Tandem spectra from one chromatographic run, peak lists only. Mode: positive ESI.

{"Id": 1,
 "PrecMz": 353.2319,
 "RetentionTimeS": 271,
 "mass_to_charge": [353.2317,351.2108,335.2396,323.7074,317.2221,293.1949,259.1665,253.1455,252.1985,245.1544,239.1766,211.1455,209.1020,197.1283,161.1426,157.1040,151.8909,143.0898],
 "int": [999,82,78,52,49,55,90,56,57,56,64,48,44,59,43,72,59,52]}

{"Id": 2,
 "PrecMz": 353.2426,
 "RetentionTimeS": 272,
 "mass_to_charge": [353.2411,351.2189,335.2440,300.1262,299.1966,253.1982,248.9161,227.1664,221.1264,216.1367,211.1488,171.1046,155.1018,145.0996,144.0869,126.0541,119.0793,110.0693],
 "int": [999,78,58,50,55,64,53,92,49,95,67,49,77,65,98,95,49,47]}

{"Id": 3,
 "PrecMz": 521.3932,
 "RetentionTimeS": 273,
 "mass_to_charge": [521.3983,507.5042,504.3955,485.3738,483.3080,469.3500,451.3309,443.3605,355.2653,337.2535,200.1487,184.0707,173.1344,163.1148,159.1142,147.1125,134.0452,133.1040],
 "int": [999,173,239,247,161,310,564,173,217,337,166,166,164,169,276,203,237,169]}

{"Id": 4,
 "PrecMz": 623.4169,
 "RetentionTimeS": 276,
 "mass_to_charge": [620.3020,473.3642,456.3523,455.3487,455.2954,438.3448,437.3388,425.3396,407.3365,397.2958,215.1760,207.1725,201.1593,189.1614,173.1297,161.1339,147.1153,133.0992],
 "int": [216,523,506,999,230,386,865,364,219,268,244,539,238,476,233,219,326,235]}

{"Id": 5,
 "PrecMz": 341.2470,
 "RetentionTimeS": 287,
 "mass_to_charge": [341.2483,281.2213,239.1796,232.1453,229.1581,226.8136,217.1387,213.1619,209.1186,201.1279,175.1088,171.1161,159.1160,157.1000,149.0951,133.0985,131.0858,85.0272],
 "int": [999,90,119,63,89,63,63,72,65,85,71,83,134,96,100,74,72,67]}

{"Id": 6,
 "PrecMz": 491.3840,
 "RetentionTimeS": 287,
 "mass_to_charge": [491.3859,489.3171,482.8852,482.3787,481.2414,474.8860,473.8801,473.3754,465.3787,464.8670,464.3670,455.3647,447.2737,446.8629,428.3190,394.3105,233.1953,129.1379],
 "int": [999,95,296,238,126,89,72,155,98,212,335,153,77,101,91,110,93,73]}

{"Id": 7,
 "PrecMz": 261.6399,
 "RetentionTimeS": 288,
 "mass_to_charge": [259.1410,250.1310,249.1288,241.1281,233.1289,232.1224,223.1183,223.0642,220.0954,214.1104,211.8365,205.2567,205.1042,191.1022,186.0731,184.0853,172.0742,164.0925],
 "int": [88,481,84,999,66,573,434,60,54,339,54,70,64,80,54,72,60,56]}

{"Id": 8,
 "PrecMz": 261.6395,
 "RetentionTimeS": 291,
 "mass_to_charge": [250.1325,241.1238,232.1242,232.0664,223.1194,217.1641,217.0691,216.0643,211.1172,197.0930,190.0907,189.0419,177.0945,172.0755,171.0356,169.9789,162.1348,107.0870],
 "int": [352,652,999,159,647,154,198,188,140,164,145,164,159,256,145,183,164,140]}

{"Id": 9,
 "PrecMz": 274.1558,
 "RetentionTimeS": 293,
 "mass_to_charge": [272.1541,272.1024,263.1485,259.1739,257.7859,254.0838,251.1400,246.1320,242.1341,233.1319,227.1228,224.1253,215.1164,196.0884,193.0966,175.0127,119.0834,96.0893],
 "int": [565,211,565,314,331,200,303,211,297,657,200,999,508,388,223,211,200,200]}

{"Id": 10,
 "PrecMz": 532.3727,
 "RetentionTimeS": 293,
 "mass_to_charge": [530.4338,530.3535,529.3060,511.2528,484.3867,483.8883,483.3904,474.8877,474.3791,465.8808,465.3779,465.2537,456.8724,456.3721,447.8703,447.3647,447.2430,123.0555],
 "int": [290,250,288,444,294,917,999,222,547,237,371,538,345,420,332,424,270,202]}

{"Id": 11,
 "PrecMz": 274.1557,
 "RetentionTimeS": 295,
 "mass_to_charge": [272.1527,269.1016,268.0681,263.1640,260.1378,259.1750,235.1083,233.1276,224.1234,215.1184,214.1014,206.1122,203.1637,196.1133,195.0704,133.0977,95.0873,82.8972],
 "int": [315,150,132,157,161,172,252,252,999,432,260,172,150,139,205,168,216,135]}

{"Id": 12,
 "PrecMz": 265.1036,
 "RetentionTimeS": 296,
 "mass_to_charge": [265.1024,263.1485,254.1378,251.1236,250.1318,242.1344,233.1300,224.1235,223.1028,219.1069,215.1133,206.1124,203.0788,184.0897,172.0314,158.0345,133.0602,125.9853],
 "int": [999,107,36,48,75,38,68,91,33,35,63,65,41,35,32,48,35,37]}

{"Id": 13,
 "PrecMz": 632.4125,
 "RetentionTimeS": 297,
 "mass_to_charge": [632.4077,629.3952,629.3206,615.3875,612.2618,607.3007,593.3471,496.5348,448.2467,447.2382,432.1821,412.2202,355.2652,335.1399,213.9698,209.1309,159.1128,135.1445],
 "int": [999,166,118,97,109,130,95,102,127,243,132,176,169,92,92,111,92,97]}

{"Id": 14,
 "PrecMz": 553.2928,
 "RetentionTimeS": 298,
 "mass_to_charge": [553.2947,551.2864,536.3378,527.2219,509.2162,483.2744,475.3436,456.3467,447.2408,319.2434,303.1130,247.1630,233.1498,201.1623,185.1328,149.1331,135.1195,91.0536],
 "int": [999,125,76,132,71,88,73,76,94,68,76,102,104,79,68,73,108,77]}

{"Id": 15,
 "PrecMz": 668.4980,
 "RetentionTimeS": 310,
 "mass_to_charge": [668.4996,666.3342,666.2689,650.4905,633.4907,632.4930,556.3132,481.2368,469.2787,454.8584,439.3506,369.1705,289.1471,262.1027,207.1184,206.1165,161.1352,133.0232],
 "int": [999,63,58,128,35,54,45,37,38,51,66,35,40,35,100,374,47,40]}

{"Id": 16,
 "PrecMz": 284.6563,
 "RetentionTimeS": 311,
 "mass_to_charge": [275.8030,273.1519,271.1506,262.1451,262.1109,253.1438,250.1335,241.1294,232.1206,223.1162,218.1223,214.1148,205.1075,195.0995,175.0710,162.9455,143.0556,141.0725],
 "int": [77,185,94,314,77,115,94,175,427,999,106,229,94,71,96,92,69,67]}

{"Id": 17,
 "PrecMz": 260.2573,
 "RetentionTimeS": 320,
 "mass_to_charge": [260.2590,249.1082,247.1161,243.2468,242.9177,242.2505,242.0191,241.1609,224.2274,214.0169,212.2389,208.1113,184.9817,178.0927,136.9783,135.1165,123.1210,95.0862],
 "int": [999,67,87,92,64,706,98,75,61,75,232,73,61,61,73,61,109,103]}

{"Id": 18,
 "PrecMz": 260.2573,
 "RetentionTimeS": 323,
 "mass_to_charge": [260.2591,243.2491,242.2484,240.1818,239.0361,229.0898,224.2344,212.2362,201.0947,198.9296,189.9282,170.1937,123.1175,113.0586,98.1072,95.0835,83.0821,81.0671],
 "int": [999,133,625,102,53,46,152,235,74,59,80,59,90,114,99,130,56,93]}

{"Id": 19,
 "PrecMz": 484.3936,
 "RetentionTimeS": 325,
 "mass_to_charge": [484.3940,475.8940,475.3880,467.3949,466.3847,465.3803,457.8788,457.3761,448.8742,448.3743,440.3736,439.8704,439.3682,396.3243,394.3160,233.1956,213.1603,95.0831],
 "int": [658,354,557,324,785,171,409,564,619,903,163,416,999,306,234,345,150,240]}

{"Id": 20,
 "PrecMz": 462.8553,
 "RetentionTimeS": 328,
 "mass_to_charge": [444.8497,437.3447,436.8419,436.3419,435.8394,428.3174,427.8397,427.3354,426.8344,418.8366,418.3306,417.8293,409.8307,409.3277,408.8237,394.3053,209.1333,147.1160],
 "int": [26,32,152,585,999,21,66,171,260,56,114,204,21,66,63,26,20,20]}

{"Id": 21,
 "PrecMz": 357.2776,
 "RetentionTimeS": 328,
 "mass_to_charge": [357.2821,355.2583,355.1862,275.1991,261.1789,247.1674,243.1794,215.1783,207.1403,189.1627,175.1442,169.1046,161.1305,159.1147,149.0975,147.1131,135.1155,121.0992],
 "int": [999,69,59,53,59,89,47,73,49,70,87,46,103,48,52,99,47,62]}

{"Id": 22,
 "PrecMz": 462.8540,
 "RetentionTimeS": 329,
 "mass_to_charge": [444.8430,437.3442,436.8450,436.3412,435.8394,428.3402,427.8362,427.3368,426.8335,419.3372,418.8365,418.3311,417.8291,409.3271,408.8236,408.3270,394.3068,159.1147],
 "int": [24,40,177,644,999,36,46,156,279,35,41,96,202,36,58,22,31,31]}

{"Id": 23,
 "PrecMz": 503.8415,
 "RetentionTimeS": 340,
 "mass_to_charge": [437.3479,436.8480,428.8436,428.3442,427.8425,419.3388,418.8375,410.8319,410.3340,409.8303,407.1162,394.3081,337.2523,218.1514,211.1468,199.1453,173.1318,159.1128],
 "int": [59,169,219,764,999,407,702,157,571,833,60,129,88,61,81,62,74,64]}

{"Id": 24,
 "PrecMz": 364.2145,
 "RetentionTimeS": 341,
 "mass_to_charge": [353.2014,352.7034,347.2175,344.2043,343.7062,332.2952,323.1761,313.1647,279.3031,270.2434,243.1449,186.1442,185.1291,158.9937,143.0861,120.0424,107.0872,87.0431],
 "int": [236,999,146,467,316,174,240,155,207,170,160,151,198,565,151,151,231,189]}

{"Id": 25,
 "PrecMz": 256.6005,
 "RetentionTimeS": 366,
 "mass_to_charge": [245.0907,236.0949,233.1283,196.1069,193.1049,178.0535,154.9842,144.9404,135.0808,128.0712,120.0906,107.0773,107.0576,106.9612,103.0952,98.0590,88.0292,84.0776],
 "int": [179,143,74,77,140,171,83,77,999,121,88,77,77,96,74,83,83,74]}

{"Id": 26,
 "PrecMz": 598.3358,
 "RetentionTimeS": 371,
 "mass_to_charge": [598.3363,595.3447,577.3426,562.3271,529.3156,356.2674,355.2591,213.1615,209.0634,208.0593,199.1464,190.0482,187.1480,163.0589,162.0540,159.1220,146.0610,144.0417],
 "int": [95,57,219,58,91,53,285,44,59,999,50,234,42,66,647,51,40,40]}

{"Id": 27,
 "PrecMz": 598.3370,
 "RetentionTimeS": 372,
 "mass_to_charge": [595.3532,580.3265,577.3268,575.3312,562.3124,499.2940,480.2760,463.2690,462.2721,373.2776,356.2599,355.2642,209.0608,208.0589,197.1291,190.0468,162.0545,123.0547],
 "int": [65,91,80,97,71,59,85,111,72,71,73,274,143,999,59,147,804,97]}

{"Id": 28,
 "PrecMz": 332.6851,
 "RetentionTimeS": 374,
 "mass_to_charge": [321.6794,321.1711,283.1459,280.1504,277.1482,271.1461,262.1390,259.1555,249.1471,240.1437,239.1389,227.1490,227.1126,218.1576,216.1822,196.1500,159.1210,145.0694],
 "int": [236,248,188,507,208,851,324,244,252,999,300,296,180,172,208,184,232,176]}

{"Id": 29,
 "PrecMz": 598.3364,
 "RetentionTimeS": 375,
 "mass_to_charge": [598.3288,595.3597,593.3346,580.3348,576.3320,575.3271,565.3399,481.2789,462.2677,356.2698,355.2645,299.2547,209.0642,208.0603,191.0523,190.0476,162.0540,135.0857],
 "int": [32,32,82,45,82,98,32,37,74,64,238,59,105,999,56,198,426,36]}

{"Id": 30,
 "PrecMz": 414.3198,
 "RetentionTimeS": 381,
 "mass_to_charge": [414.3193,387.2104,359.2303,357.2648,306.0236,274.9006,210.0355,145.0444,137.1304,137.0887,135.0808,134.0606,133.0685,120.0877,119.0849,109.1027,107.0839,95.0835],
 "int": [516,57,63,53,55,72,48,47,117,47,212,53,67,110,999,130,122,97]}

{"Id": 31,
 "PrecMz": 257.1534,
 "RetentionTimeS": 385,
 "mass_to_charge": [255.1480,246.1463,245.1308,243.1422,243.0903,237.1416,236.1371,234.1389,233.1302,225.1320,216.1265,198.1017,193.0966,184.0941,178.0927,177.0836,171.0842,107.0840],
 "int": [226,707,163,125,146,252,122,947,229,999,316,139,144,167,139,174,165,132]}

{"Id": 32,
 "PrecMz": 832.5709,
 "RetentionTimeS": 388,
 "mass_to_charge": [829.6085,442.2791,441.2784,440.2760,438.2545,438.1925,437.1941,415.2620,301.2666,300.2613,299.2572,299.2138,261.2446],
 "int": [22,27,106,823,21,108,313,22,22,179,999,42,20]}

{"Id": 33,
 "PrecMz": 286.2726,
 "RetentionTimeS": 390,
 "mass_to_charge": [286.2748,279.1462,270.9639,270.2713,269.2696,268.2677,260.0811,257.0697,256.2705,255.9542,255.1254,246.9892,240.2626,193.0206,184.0778,177.9276,176.9733,165.0193],
 "int": [999,104,111,141,82,409,82,89,160,100,119,82,156,97,145,104,82,89]}

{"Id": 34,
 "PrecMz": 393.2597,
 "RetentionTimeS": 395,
 "mass_to_charge": [393.2605,391.3252,391.2934,391.2661,391.2019,382.2092,350.1355,327.2971,270.0970,240.1643,189.1737,172.1205,163.0454,149.1257,137.0663,121.0888,114.0666,85.0308],
 "int": [999,107,43,35,32,29,50,33,32,31,40,34,29,40,40,34,36,55]}

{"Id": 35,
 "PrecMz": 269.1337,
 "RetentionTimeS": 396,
 "mass_to_charge": [251.1248,248.1001,230.9613,213.9578,206.9305,197.9160,194.9544,188.9038,187.9396,185.9428,183.0921,181.9249,172.9500,170.9164,166.0167,116.0684,97.0953,85.1037],
 "int": [282,445,345,999,436,318,300,345,227,272,282,236,445,300,282,245,245,227]}

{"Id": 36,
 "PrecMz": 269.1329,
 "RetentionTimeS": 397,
 "mass_to_charge": [267.1418,266.1141,251.9712,245.0719,244.9496,231.9626,230.9620,227.0846,214.9349,213.9574,208.2097,207.2113,195.9494,189.0248,188.9176,170.9137,151.1495,95.0812],
 "int": [349,337,337,291,442,418,535,291,384,895,314,558,999,372,453,476,384,442]}

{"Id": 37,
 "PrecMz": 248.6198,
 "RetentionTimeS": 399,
 "mass_to_charge": [247.1003,247.0542,246.9817,245.0900,236.0883,217.1624,212.9777,210.9662,192.9539,190.9614,181.0706,175.1393,154.9386,153.0914,143.0018,118.9136,107.0685,95.0859],
 "int": [230,282,371,282,973,500,282,717,282,628,282,320,999,320,205,320,205,423]}

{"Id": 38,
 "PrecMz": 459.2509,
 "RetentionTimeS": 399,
 "mass_to_charge": [459.2523,457.3643,453.1940,439.3577,438.2282,437.7287,435.1853,428.7260,420.2205,419.2150,308.9415,300.2636,299.2601,285.2423,228.9790,219.1750,154.9402,136.9305],
 "int": [602,415,137,378,117,265,120,179,132,999,171,129,569,129,120,125,195,190]}

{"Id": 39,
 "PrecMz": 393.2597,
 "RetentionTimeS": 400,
 "mass_to_charge": [393.2603,391.3190,391.2451,391.1890,391.1620,390.9910,379.2037,377.3157,346.9055,336.2259,277.2654,229.1322,228.9614,219.1894,157.0446,123.1209,115.0350,111.0478],
 "int": [999,50,282,41,30,25,32,65,29,46,25,25,34,32,30,24,24,28]}

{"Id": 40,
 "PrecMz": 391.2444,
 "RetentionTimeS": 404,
 "mass_to_charge": [391.2463,389.3128,389.2424,384.2546,360.6593,357.2893,355.1564,350.7011,248.8233,233.1188,221.1150,205.1782,184.0812,150.1146,149.0229,117.0710,86.0602,84.0816],
 "int": [999,15,19,25,12,12,15,14,16,22,12,14,17,12,14,15,12,12]}

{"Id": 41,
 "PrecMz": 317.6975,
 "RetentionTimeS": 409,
 "mass_to_charge": [315.6939,315.1953,307.1971,306.6923,306.1891,305.1448,303.6881,295.6926,283.1634,273.0712,257.1047,250.1717,247.1541,247.1081,243.1518,221.0385,213.0399,121.0994],
 "int": [247,225,121,373,999,102,132,102,91,96,104,88,170,121,135,88,99,88]}

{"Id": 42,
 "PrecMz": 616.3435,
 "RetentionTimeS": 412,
 "mass_to_charge": [616.3474,614.3801,613.3680,599.3333,598.3434,569.3433,515.2920,314.2794,313.2752,303.3073,302.3020,287.0676,286.0680,268.0599,250.0498,243.0255,127.0384,95.0869],
 "int": [999,70,62,69,96,61,89,73,239,72,85,84,752,157,66,217,105,67]}

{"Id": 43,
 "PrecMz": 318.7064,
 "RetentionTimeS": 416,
 "mass_to_charge": [318.7021,316.2038,308.2009,307.6946,307.1973,306.1732,304.6933,296.1913,295.6905,295.1615,275.1744,266.1647,257.1649,248.1580,239.1543,230.1490,215.1829,121.1006],
 "int": [86,233,221,467,999,94,196,132,133,71,93,136,192,196,98,66,70,87]}

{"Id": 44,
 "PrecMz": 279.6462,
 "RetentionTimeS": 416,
 "mass_to_charge": [240.0988,228.9768,216.9765,211.1752,198.9658,185.0778,184.0719,181.0247,180.9536,167.0425,158.0417,154.9415,130.9993,124.9997,112.9913,105.1102,104.1063,86.0946],
 "int": [257,156,196,120,185,126,999,112,238,129,160,280,316,148,135,169,367,192]}

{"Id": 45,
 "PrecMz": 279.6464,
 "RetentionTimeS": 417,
 "mass_to_charge": [250.1029,246.9946,240.0940,228.9763,224.1064,216.9803,210.9696,184.0725,180.9535,172.9514,167.0419,162.9501,154.9407,136.9315,131.0021,124.9982,118.9171,104.1047],
 "int": [126,119,149,119,130,141,112,999,191,155,177,169,168,158,188,172,100,256]}

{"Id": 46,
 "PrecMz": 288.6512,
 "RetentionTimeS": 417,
 "mass_to_charge": [287.1374,287.0636,274.0083,256.0035,248.1648,245.2026,240.1022,234.0878,229.9860,214.9366,189.0625,184.0723,173.0743,121.1055,119.0863,113.0616,104.1061,103.9592],
 "int": [458,297,354,438,219,258,297,277,226,367,309,999,239,232,271,264,284,239]}

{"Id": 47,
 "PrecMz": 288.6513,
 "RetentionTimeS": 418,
 "mass_to_charge": [286.0135,284.0315,282.0190,280.1531,256.0036,240.0982,237.9973,233.0835,233.0600,224.0543,218.0662,208.9313,184.0750,157.0157,133.1024,121.1074,106.9602,104.1044],
 "int": [191,191,274,554,503,414,293,242,210,185,325,197,999,274,178,318,197,293]}

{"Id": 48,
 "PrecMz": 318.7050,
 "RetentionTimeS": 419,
 "mass_to_charge": [317.2038,316.7067,316.2035,308.2003,307.7007,307.1979,307.1624,305.1931,304.6994,296.1901,295.6870,275.1751,266.1734,257.1656,248.1599,135.1180,119.0854,97.9922],
 "int": [60,55,285,98,398,999,62,63,62,86,101,105,126,182,78,73,61,85]}

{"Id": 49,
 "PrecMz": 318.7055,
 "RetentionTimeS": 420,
 "mass_to_charge": [318.7054,316.6990,316.2029,309.1957,308.2035,307.6984,307.1984,304.6928,298.1896,295.6881,286.6845,266.1748,248.1581,239.1533,230.1552,175.1525,135.1149,116.0017],
 "int": [55,63,217,48,118,336,999,79,46,61,52,61,136,79,55,48,69,85]}

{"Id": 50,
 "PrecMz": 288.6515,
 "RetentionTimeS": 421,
 "mass_to_charge": [273.9745,266.7924,265.1363,261.8078,259.1605,257.0919,256.1075,247.1219,246.8276,228.9749,210.9711,176.0208,154.9389,136.9309,134.9765,109.1024,95.0008,75.0451],
 "int": [236,205,677,236,220,268,197,252,252,299,197,252,999,197,212,275,205,220]}

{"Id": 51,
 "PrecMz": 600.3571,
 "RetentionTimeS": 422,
 "mass_to_charge": [598.3821,597.3575,596.3544,595.3538,582.3231,579.3517,578.3424,577.3400,559.3270,439.3507,313.2723,217.1902,215.1822,193.0481,187.1467,145.0550,136.0728,127.0379],
 "int": [140,215,305,655,244,241,305,999,167,185,482,167,138,154,246,156,151,689]}

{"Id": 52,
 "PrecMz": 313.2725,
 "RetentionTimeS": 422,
 "mass_to_charge": [313.2733,311.6988,311.2532,302.1300,300.1844,297.3122,295.2299,293.2705,277.2183,271.2052,200.1149,195.2106,163.1525,149.0640,120.0768,118.1287,97.0458,86.0621],
 "int": [999,68,74,74,85,77,74,77,90,123,107,77,93,85,85,126,68,74]}

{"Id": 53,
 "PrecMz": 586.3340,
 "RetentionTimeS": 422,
 "mass_to_charge": [586.3364,568.3306,534.3011,533.3010,532.3035,514.2948,439.3558,314.2756,313.2706,294.0750,274.0682,220.0347,176.0914,159.0818,158.0801,140.0692,127.0381,122.0587],
 "int": [999,83,54,118,427,132,69,151,690,97,54,62,124,70,289,116,108,101]}

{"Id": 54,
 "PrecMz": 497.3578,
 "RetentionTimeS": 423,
 "mass_to_charge": [497.3525,495.3478,458.3865,439.3532,381.3415,317.2677,314.2791,313.2714,300.2622,233.1720,185.0744,184.0724,166.0639,143.0817,124.9997,119.0816,109.1036,104.1052],
 "int": [210,109,30,28,34,26,48,107,31,29,26,999,30,34,97,36,30,40]}

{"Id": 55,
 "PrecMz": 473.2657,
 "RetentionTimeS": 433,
 "mass_to_charge": [473.2628,467.2014,451.7419,450.2010,449.1956,442.7424,434.2355,433.2305,415.2159,326.9514,314.2797,313.2726,252.9197,228.9777,210.9694,195.0040,190.9602,136.9314],
 "int": [659,185,135,94,192,98,106,999,97,103,95,436,167,195,110,209,101,97]}

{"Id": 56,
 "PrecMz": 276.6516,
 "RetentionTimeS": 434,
 "mass_to_charge": [275.0337,266.1561,253.1392,252.9744,223.1746,198.9687,189.0776,165.1626,137.1339,137.0595,136.9312,135.0833,121.0642,118.9217,109.1000,107.0817,83.0870,81.0701],
 "int": [408,366,408,408,732,422,492,352,464,394,352,464,422,394,900,338,422,999]}

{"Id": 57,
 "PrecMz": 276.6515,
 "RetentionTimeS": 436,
 "mass_to_charge": [268.1635,244.1337,237.1636,216.1162,201.1617,184.0732,177.1652,172.9525,162.9493,159.1179,158.0291,154.9385,151.1485,149.0160,148.9678,127.0746,121.1028,95.0845],
 "int": [384,528,307,288,307,788,336,423,288,355,298,307,557,336,317,327,500,999]}

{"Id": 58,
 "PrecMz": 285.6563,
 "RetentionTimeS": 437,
 "mass_to_charge": [277.1443,273.1605,269.2971,268.3000,263.1668,258.1337,253.1229,248.1391,234.8002,216.9827,203.0321,200.8692,184.1834,184.0734,160.1394,148.8661,118.9202,104.1109],
 "int": [310,172,268,999,176,138,188,122,145,157,138,119,134,739,122,122,195,138]}

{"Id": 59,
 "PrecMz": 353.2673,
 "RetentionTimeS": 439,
 "mass_to_charge": [353.2715,351.2856,336.3227,329.2118,311.1802,308.2924,307.1606,295.2204,279.2310,234.2321,219.1174,172.0771,169.1596,147.1129,123.1116,122.1050,113.0568,95.0850],
 "int": [999,311,180,217,94,97,86,91,408,94,88,97,157,100,86,100,120,197]}

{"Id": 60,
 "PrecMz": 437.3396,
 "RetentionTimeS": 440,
 "mass_to_charge": [437.3427,435.3599,398.8227,329.1974,327.2260,287.1921,266.2813,219.1665,215.1804,205.1962,201.1636,189.1649,177.1674,175.1463,159.1154,147.1144,131.0868,119.0843],
 "int": [999,379,228,201,255,205,233,242,506,283,196,297,260,219,429,201,388,397]}

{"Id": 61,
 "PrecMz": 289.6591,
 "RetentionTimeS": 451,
 "mass_to_charge": [282.0154,280.8241,274.0118,273.0044,265.1348,259.0161,257.0049,256.0053,254.9904,247.1627,240.0980,229.0834,188.9288,184.0744,157.9646,143.0455,124.9989,83.0844],
 "int": [369,391,543,478,478,380,434,565,413,500,999,369,619,955,380,391,489,423]}

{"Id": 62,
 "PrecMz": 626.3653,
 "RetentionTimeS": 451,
 "mass_to_charge": [626.3657,624.4454,624.3668,623.4408,623.3625,623.0269,578.2798,577.2811,534.3084,489.2762,460.3148,390.2724,330.2674,310.3053,292.2991,286.0677,182.0639,153.0194],
 "int": [999,127,97,87,93,300,129,106,116,99,106,121,83,85,394,783,83,99]}

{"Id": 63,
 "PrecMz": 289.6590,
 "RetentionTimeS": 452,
 "mass_to_charge": [288.1397,280.1447,266.1035,265.8987,261.1565,258.9527,255.9999,240.0995,216.9526,195.2459,184.0725,174.9124,163.1535,145.1612,118.9215,111.1153,104.1087,95.0848],
 "int": [701,686,477,492,477,462,850,999,417,507,447,536,522,477,566,417,611,492]}

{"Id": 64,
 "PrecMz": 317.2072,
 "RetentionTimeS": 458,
 "mass_to_charge": [317.2040,315.3041,302.0901,295.1751,285.2986,284.2057,275.1303,274.1239,269.1386,254.2496,242.0770,201.0393,163.1454,150.0594,143.0836,131.0855,119.0827,85.1028],
 "int": [999,135,87,68,106,149,84,73,62,70,81,65,92,81,62,92,65,76]}

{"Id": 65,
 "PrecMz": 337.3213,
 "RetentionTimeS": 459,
 "mass_to_charge": [337.3232,335.1892,320.3142,319.3117,319.2658,319.2407,294.2338,291.1936,278.2907,275.2035,246.9869,225.1573,213.0802,124.0932,123.0900,123.0191,111.0810,95.0826],
 "int": [999,34,162,669,44,35,35,44,55,48,35,41,43,101,339,42,38,66]}

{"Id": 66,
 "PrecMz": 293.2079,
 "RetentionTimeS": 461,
 "mass_to_charge": [293.2082,290.1882,286.7859,278.2292,277.2196,277.1326,273.1359,269.0759,246.9882,191.0923,189.1222,183.1257,175.1521,172.9457,158.9651,135.1148,121.1022,102.0530],
 "int": [999,115,103,163,297,111,107,107,103,103,99,107,103,147,159,103,99,135]}

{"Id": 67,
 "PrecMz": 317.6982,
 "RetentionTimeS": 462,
 "mass_to_charge": [315.7009,315.1955,307.1997,306.6923,306.1875,306.1406,304.1823,303.6888,296.1413,295.6759,293.1047,275.1807,256.1651,236.1414,205.0526,161.0930,95.0802,93.0708],
 "int": [308,999,127,291,921,101,153,481,101,121,118,156,147,181,101,107,181,121]}

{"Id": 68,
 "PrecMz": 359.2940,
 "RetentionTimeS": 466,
 "mass_to_charge": [359.2953,357.2460,342.2869,323.2710,319.2183,318.2416,249.1823,205.0916,195.1396,191.1827,189.1630,177.1690,163.1486,163.1282,151.1444,149.1364,135.1152,109.1030],
 "int": [999,288,215,174,174,107,205,136,142,114,111,168,168,155,114,190,285,183]}

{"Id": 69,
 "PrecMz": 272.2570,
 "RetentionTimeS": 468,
 "mass_to_charge": [272.2594,258.0410,254.2484,251.1444,246.9888,245.2623,244.2667,240.0842,239.1136,226.2509,222.1122,217.1200,213.1463,192.9624,190.9627,154.9387,136.9263,85.0955],
 "int": [999,53,118,67,127,74,374,51,57,78,53,51,72,51,53,125,96,63]}

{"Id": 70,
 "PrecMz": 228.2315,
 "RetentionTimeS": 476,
 "mass_to_charge": [228.2293,226.1354,221.1510,204.9639,195.1125,184.1050,175.0381,161.9671,144.9623,143.0841,133.9652,133.0668,130.1220,118.9200,109.9699,100.1110,89.0733,88.0734],
 "int": [999,64,46,39,46,48,84,43,38,32,66,39,41,46,46,41,30,45]}

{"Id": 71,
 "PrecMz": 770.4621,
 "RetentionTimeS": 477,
 "mass_to_charge": [770.4559,767.5208,755.4691,753.4565,752.4448,677.4172,623.4093,520.3826,503.3516,445.3683,381.3535,365.2696,327.1037,313.0812,308.0929,233.0574,179.0656,145.0592],
 "int": [999,155,123,305,608,166,505,125,137,137,168,152,112,121,112,116,193,396]}

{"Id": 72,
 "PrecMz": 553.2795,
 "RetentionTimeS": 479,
 "mass_to_charge": [553.2831,551.3564,551.3007,551.2391,550.3669,550.2547,525.2481,509.2513,507.2415,479.2441,465.2313,453.2221,451.2130,421.2044,407.2257,395.3678,151.0714,142.0258],
 "int": [999,172,37,50,58,44,43,77,64,41,50,38,62,42,69,103,86,123]}

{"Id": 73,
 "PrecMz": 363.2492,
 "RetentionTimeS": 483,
 "mass_to_charge": [363.2493,361.2449,361.2105,346.3326,345.2844,334.1941,319.1458,310.7678,287.1428,223.1312,209.1156,201.1589,188.1037,173.9597,150.9741,145.9847,125.0722,123.0431],
 "int": [999,57,32,35,37,20,22,29,20,45,21,28,27,25,27,25,20,36]}

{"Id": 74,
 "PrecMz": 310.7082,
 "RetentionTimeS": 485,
 "mass_to_charge": [309.2056,309.1339,308.2057,307.1971,299.2022,298.2047,273.9812,269.1407,267.1830,248.1699,248.1530,240.1633,231.1591,215.9521,199.1462,173.9198,167.9970,143.0291],
 "int": [182,466,276,257,999,166,197,205,296,166,166,320,233,174,197,134,126,142]}

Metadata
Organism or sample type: Mus musculus
Instrument: maXis
Sample: material: feces; treatment: Streptococcus with saline
Title: CalTech murine model autism study
Tags: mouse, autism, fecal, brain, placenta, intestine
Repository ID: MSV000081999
